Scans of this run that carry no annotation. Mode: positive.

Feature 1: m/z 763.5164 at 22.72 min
101.0708 100
184.0733 61
236.1483 2
761.6050 4

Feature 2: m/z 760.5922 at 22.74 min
101.0707 75
125.0002 3
184.0731 100
236.1489 13
500.3954 5
758.5900 13
760.5968 34

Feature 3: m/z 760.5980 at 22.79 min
101.0705 66
124.9992 3
184.0729 100
236.1495 13
758.5941 11
760.5983 35

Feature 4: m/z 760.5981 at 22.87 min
101.0702 35
184.0725 100
236.1482 12
474.3787 4
758.5883 10
760.5997 42

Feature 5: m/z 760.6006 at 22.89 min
101.0703 41
184.0723 100
236.1482 15
474.3765 5
758.5834 10
760.5991 46

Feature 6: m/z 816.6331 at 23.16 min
86.0960 6
184.0733 100
816.6331 52

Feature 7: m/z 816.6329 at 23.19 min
86.0960 6
184.0730 100
816.6313 49

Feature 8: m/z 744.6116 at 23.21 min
86.0959 4
124.9998 2
184.0728 100
460.3998 32
742.5703 6
744.6099 42

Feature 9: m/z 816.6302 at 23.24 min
86.0961 5
184.0732 100
816.6326 43

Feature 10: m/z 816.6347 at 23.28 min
104.1069 4
184.0728 100
816.6326 45

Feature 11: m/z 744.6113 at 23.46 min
144.1013 5
184.0727 40
460.3988 100
742.5720 3
744.6110 96

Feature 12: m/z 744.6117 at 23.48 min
144.1017 5
184.0731 36
460.3999 100
461.4030 27
744.6119 66

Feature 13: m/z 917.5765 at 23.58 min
503.2426 5
552.2705 13
565.2432 8
579.2595 18
607.2538 12
621.2706 9
639.2802 21
885.5465 6
917.5750 100

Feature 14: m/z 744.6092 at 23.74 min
86.0963 4
124.9997 3
184.0732 100
460.4003 20
742.5743 5
744.6110 23

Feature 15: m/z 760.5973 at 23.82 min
86.0964 4
124.9993 3
184.0728 100
236.1491 12
474.3785 6
522.3785 10
758.5692 4
760.5997 39

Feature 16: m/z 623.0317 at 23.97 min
184.0733 100
269.9352 13
289.9433 11
331.9544 22
351.9610 21
393.9713 42
540.0068 76

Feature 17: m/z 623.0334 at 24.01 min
184.0732 93
289.9426 25
331.9529 27
351.9597 16
393.9710 48
413.9746 27
455.9887 46
540.0048 100

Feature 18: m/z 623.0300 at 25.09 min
125.9908 14
269.9366 17
289.9441 26
291.9377 14
331.9543 33
351.9591 23
393.9715 64
413.9793 34
455.9890 43
540.0081 100

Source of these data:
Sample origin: Orbicella faveolata
Instrument: impact II
Preparation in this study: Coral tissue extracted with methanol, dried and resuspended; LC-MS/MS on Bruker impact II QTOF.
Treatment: amoxicillin
Setting: Looe
Time: Fall
Material: coral tissue extract
Project: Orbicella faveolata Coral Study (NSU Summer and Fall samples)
